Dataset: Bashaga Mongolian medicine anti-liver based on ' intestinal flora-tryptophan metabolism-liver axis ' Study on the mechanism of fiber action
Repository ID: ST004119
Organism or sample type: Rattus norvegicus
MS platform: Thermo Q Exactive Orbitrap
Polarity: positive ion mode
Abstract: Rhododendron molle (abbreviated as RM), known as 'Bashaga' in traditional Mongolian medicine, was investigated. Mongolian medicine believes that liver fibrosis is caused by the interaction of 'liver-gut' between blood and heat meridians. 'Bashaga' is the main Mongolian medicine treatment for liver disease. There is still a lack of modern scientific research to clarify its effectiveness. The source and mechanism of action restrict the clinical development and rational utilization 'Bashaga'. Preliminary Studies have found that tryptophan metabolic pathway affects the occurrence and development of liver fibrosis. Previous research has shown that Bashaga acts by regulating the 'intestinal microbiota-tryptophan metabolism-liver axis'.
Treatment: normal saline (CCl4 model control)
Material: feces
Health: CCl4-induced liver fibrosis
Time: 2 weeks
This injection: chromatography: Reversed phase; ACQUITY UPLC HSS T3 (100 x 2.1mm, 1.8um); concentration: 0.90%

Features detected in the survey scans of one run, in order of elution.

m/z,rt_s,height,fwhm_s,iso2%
542.4259,516,3.4e5,6,-
326.6847,516,3.3e5,9,-
629.4753,516,3.0e5,13,-
473.3628,516,3.0e5,13,-
503.3350,516,2.9e5,11,-
147.1169,516,2.9e5,11,-
429.3733,516,2.9e5,45,-
149.0963,516,2.8e5,32,-
441.2623,516,2.7e5,9,-
228.2325,516,2.3e5,30,-
499.3757,516,2.2e5,17,-
690.4035,516,2.2e5,22,-
591.3159,516,2.0e5,13,-
513.3194,516,2.0e5,26,-
491.3734,516,1.9e5,15,-
195.1382,516,1.8e5,26,-
513.3562,516,1.8e5,32,-
223.1696,516,1.6e5,13,-
475.3424,516,1.2e5,19,-
517.2911,516,1.1e5,24,-
483.3446,518,1.3e6,7,-
423.3258,518,7.1e5,9,-
524.3715,518,3.7e5,7,-
661.4628,518,3.5e5,9,-
355.2629,518,2.9e5,13,-
377.2686,522,3.7e5,13,-
600.4318,524,1.2e6,6,-
261.2214,524,1.1e6,11,-
335.2581,524,1.0e6,9,-
467.2406,524,8.8e5,9,-
443.3160,524,7.3e5,11,-
403.2463,524,7.2e5,64,-
399.3262,524,6.2e5,9,-
541.3346,524,5.2e5,15,-
293.2110,524,4.7e5,13,-
305.2687,524,4.5e5,9,-
327.2510,524,4.3e5,11,-
325.2376,524,3.9e5,9,-
357.2997,524,3.4e5,13,-
243.2110,524,3.4e5,17,-
832.5258,524,3.3e5,13,-
366.3222,524,3.3e5,6,-
446.2636,524,2.0e5,15,-
587.3839,524,1.4e5,50,-
128.9510,526,1.9e6,9,-
153.0112,526,1.9e6,9,-
439.2466,526,1.7e6,13,-
178.9909,526,1.5e6,9,-
111.9848,526,1.4e6,15,-
130.9667,526,1.3e6,15,-
400.2153,526,1.2e6,9,-
439.3575,526,1.1e6,13,-
130.5335,526,1.1e6,13,-
163.9908,526,1.1e6,11,-
405.3517,526,1.0e6,13,-
189.1640,526,1.0e6,11,-
195.9937,526,9.9e5,9,-
149.1327,526,8.7e5,11,-
155.9907,526,8.5e5,13,-
166.9910,526,8.5e5,9,-
163.1483,526,8.4e5,11,-
203.1432,526,8.3e5,8,-
172.9565,526,7.9e5,9,-
108.0233,526,7.7e5,11,-
427.3211,526,7.6e5,11,-
282.9105,526,7.6e5,11,-
457.3681,526,7.5e5,9,-
213.1850,526,7.5e5,11,-
224.0118,526,7.3e5,13,-
199.1695,526,7.1e5,9,-
374.2250,526,7.1e5,35,-
209.1901,526,7.1e5,9,-
372.2898,526,6.9e5,6,-
191.1796,526,6.9e5,11,-
195.1747,526,6.8e5,13,-
179.9856,526,6.7e5,19,-
135.1171,526,6.7e5,11,-
200.2277,526,6.7e5,56,-
167.9821,526,6.3e5,15,-
291.2320,526,6.2e5,15,-
130.5218,526,6.0e5,13,-
307.2270,526,5.9e5,9,-
227.2005,526,5.9e5,9,-
181.1589,526,5.8e5,9,-
207.1747,526,5.6e5,13,-
140.9514,526,5.4e5,15,-
167.1433,526,5.3e5,9,-
285.2426,526,5.2e5,22,-
185.1539,526,5.2e5,15,-
171.1381,526,5.1e5,15,-
139.1120,526,5.0e5,11,-
411.3260,526,4.8e5,13,-
153.1275,526,4.7e5,17,-
181.9884,526,4.7e5,9,-
231.1746,526,4.6e5,15,-
354.9322,526,4.5e5,9,-
444.3229,526,4.5e5,9,-
157.1226,526,4.4e5,6,-
112.5184,526,4.2e5,28,-
121.1016,526,3.9e5,11,-
193.0067,526,3.8e5,11,-
166.9833,526,3.8e5,15,-
395.2232,526,3.6e5,11,-
125.9643,526,3.6e5,17,-
181.9779,526,3.6e5,24,-
161.1326,526,3.4e5,13,-
381.3150,526,3.1e5,19,-
177.1276,526,3.1e5,13,-
143.1068,526,2.9e5,13,-
187.1485,526,2.8e5,15,-
223.2057,526,2.7e5,15,-
365.3207,526,2.6e5,11,-
595.9233,526,2.6e5,9,-
241.2163,526,2.5e5,15,-
125.0964,526,2.5e5,17,-
123.1172,526,2.5e5,24,-
145.1014,526,2.3e5,17,-
484.2749,526,2.2e5,32,-
191.1433,526,2.2e5,13,-
151.0755,526,1.8e5,11,-
412.2331,526,1.7e5,39,-
158.1905,526,1.6e5,21,-
330.3002,526,1.6e5,24,-
116.1074,526,1.4e5,21,-
111.0809,526,1.4e5,17,-
384.2383,526,1.4e5,24,-
501.3405,526,1.3e5,11,-
467.3127,528,1.9e6,8,-
556.4058,528,1.8e6,8,-
245.1901,528,1.4e6,8,-
219.1744,528,1.1e6,11,-
203.1796,528,1.0e6,13,-
443.3526,528,1.0e6,8,-
481.2925,528,9.2e5,11,-
497.3607,528,8.9e5,8,-
331.2632,528,8.3e5,6,-
573.4087,528,8.1e5,6,-
313.2525,528,7.9e5,6,-
217.1954,528,7.5e5,13,-
259.2058,528,7.2e5,8,-
487.3764,528,7.0e5,8,-
175.1483,528,6.8e5,11,-
349.2738,528,6.1e5,15,-
501.3568,528,5.6e5,8,-
468.3829,528,5.3e5,9,-
201.1640,528,5.1e5,13,-
233.1901,528,5.1e5,11,-
215.1795,528,4.5e5,11,-
531.3662,528,4.5e5,15,-
205.1589,528,4.4e5,8,-
147.1170,528,4.4e5,11,-
193.1590,528,4.3e5,13,-
327.2681,528,4.2e5,6,-
349.2352,528,4.0e5,11,-
133.1014,528,4.0e5,13,-
677.4594,528,3.4e5,22,-
173.1327,528,3.4e5,15,-
503.3348,528,3.3e5,6,-
159.1171,528,3.1e5,13,-
109.1017,528,3.1e5,13,-
217.1590,528,3.0e5,11,-
515.3712,528,2.8e5,6,-
645.4319,528,2.2e5,17,-
441.3001,528,2.1e5,19,-
515.3351,528,1.9e5,13,-
514.3222,528,1.8e5,15,-
445.2772,528,1.8e5,19,-
107.0860,528,1.8e5,21,-
702.4630,528,1.5e5,37,-
248.1495,528,1.2e5,28,-
551.3954,531,1.4e6,13,-
465.2980,531,5.5e5,13,-
148.1334,531,4.0e5,17,-
229.1952,531,3.8e5,17,-
499.3404,531,3.4e5,11,-
186.2220,531,2.6e5,22,-
425.3054,531,2.5e5,24,-
465.1655,531,1.7e5,13,-
100.0124,531,1.7e5,47,-
447.2907,531,1.5e5,54,-
191.1068,531,1.4e5,24,-
422.2749,531,1.3e5,19,-
529.3824,533,1.6e6,7,-
592.3254,533,4.4e5,15,-
833.4795,533,3.7e5,19,-
383.3307,533,3.6e5,15,-
490.3619,533,3.5e5,13,-
130.1542,533,2.7e5,50,-
517.3342,533,2.7e5,9,-
437.3037,533,2.0e5,11,-
286.9064,533,1.3e5,21,-
229.2720,533,1.1e5,17,-
144.1385,533,1.0e5,11,-
347.2946,535,1.1e6,11,-
509.8468,535,8.0e5,7,-
405.3000,535,7.4e5,9,-
263.1578,535,6.2e5,9,-
593.3316,535,4.6e5,9,-
415.3206,535,4.1e5,11,-
413.3781,535,3.3e5,26,-
